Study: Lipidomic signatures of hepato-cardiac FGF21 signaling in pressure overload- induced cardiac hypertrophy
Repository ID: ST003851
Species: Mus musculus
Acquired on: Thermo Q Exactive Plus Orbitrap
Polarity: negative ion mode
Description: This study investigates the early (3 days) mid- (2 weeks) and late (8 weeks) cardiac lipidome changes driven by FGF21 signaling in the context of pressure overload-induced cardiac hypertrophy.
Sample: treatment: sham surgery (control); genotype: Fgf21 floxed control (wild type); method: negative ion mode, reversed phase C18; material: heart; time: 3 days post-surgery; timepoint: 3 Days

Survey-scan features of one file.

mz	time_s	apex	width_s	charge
226.994	998	1.2e5	138	-
195.850	998	8.3e4	6	-
173.830	998	6.8e4	16	-
199.864	998	6.7e4	41	-
231.801	999	7.6e4	23	-
232.825	999	6.7e4	12	-
314.866	1000	2.6e5	18	-
185.910	1000	1.5e5	8	-
229.804	1000	1.4e5	12	-
245.004	1000	6.2e4	10	-
451.039	1001	7.3e4	54	-
583.040	1001	7.3e4	60	-
289.844	1002	6.3e4	11	-
157.900	1002	1.2e5	46	-
222.840	1002	1.2e5	15	-
1005.869	1002	8.0e4	3	-
415.022	1003	7.3e4	20	-
217.900	1004	2.7e5	16	-
277.875	1004	2.1e5	88	-
356.915	1004	6.8e4	10	-
326.889	1004	6.3e4	14	-
405.017	1005	9.6e4	74	-
358.927	1005	6.4e4	17	-
221.829	1006	1.1e5	50	-
218.988	1008	1.1e5	37	-
207.138	1008	9.6e4	14	-
487.020	1008	7.6e4	89	-
341.885	1011	1.2e5	41	-
373.011	1011	1.0e5	167	-
185.910	1011	1.5e5	10	-
244.953	1011	1.2e5	16	-
904.836	1011	1.1e5	3	-
256.906	1012	1.5e5	44	-
206.972	1013	1.0e5	36	-
930.851	1013	9.9e4	5	1
213.865	1013	9.8e4	11	-
226.825	1013	7.1e4	9	-
314.767	1013	2.2e5	9	-
261.914	1013	1.6e5	9	-
241.856	1013	1.4e5	8	-
723.479	1013	1.2e5	7	2
241.010	1013	1.1e5	83	-
198.896	1013	9.0e4	9	-
469.029	1013	8.6e4	141	-
223.984	1013	7.5e4	9	-
316.763	1013	7.5e4	10	-
157.049	1013	6.3e4	13	-
174.828	1014	2.6e5	9	-
172.831	1014	2.5e5	11	-
164.838	1014	2.2e5	9	-
180.972	1014	2.1e5	5	-
203.940	1014	1.9e5	10	-
340.860	1014	1.9e5	7	-
156.897	1014	1.8e5	7	-
200.939	1014	1.7e5	9	-
215.092	1014	1.6e5	8	-
226.909	1014	1.6e5	12	-
173.044	1014	1.4e5	7	-
332.827	1014	1.4e5	8	-
200.887	1014	1.3e5	7	-
185.894	1014	1.2e5	6	-
159.065	1014	1.2e5	9	-
251.885	1014	1.1e5	6	-
341.004	1014	1.0e5	85	-
343.853	1014	9.7e4	8	-
339.788	1014	9.5e4	37	-
164.837	1014	9.1e4	10	-
273.135	1014	8.8e4	8	-
166.835	1014	8.1e4	9	-
747.981	1014	7.6e4	6	-
324.795	1014	7.4e4	10	-
161.893	1014	7.1e4	8	-
162.887	1014	7.0e4	9	-
228.904	1014	6.8e4	15	-
369.000	1014	6.8e4	69	-
257.139	1014	6.8e4	5	-
189.007	1014	6.6e4	8	-
257.176	1014	6.3e4	7	-
342.856	1015	2.8e5	7	-
162.841	1015	2.7e5	9	-
187.097	1015	2.6e5	7	-
275.166	1015	2.3e5	7	-
341.858	1015	2.1e5	9	-
253.794	1015	1.8e5	31	-
169.830	1015	1.6e5	7	-
201.112	1015	1.6e5	7	-
173.081	1015	1.4e5	6	-
322.798	1015	1.3e5	8	-
164.888	1015	1.2e5	9	-
182.918	1015	1.1e5	9	-
255.791	1015	1.1e5	9	-
243.160	1015	1.0e5	9	-
405.268	1015	9.8e4	6	-
215.128	1015	9.5e4	6	-
227.907	1015	9.4e4	8	-
229.108	1015	8.9e4	6	-
176.825	1015	8.5e4	6	-
194.988	1015	8.4e4	129	-
201.076	1015	8.0e4	8	-
239.092	1015	7.7e4	9	-
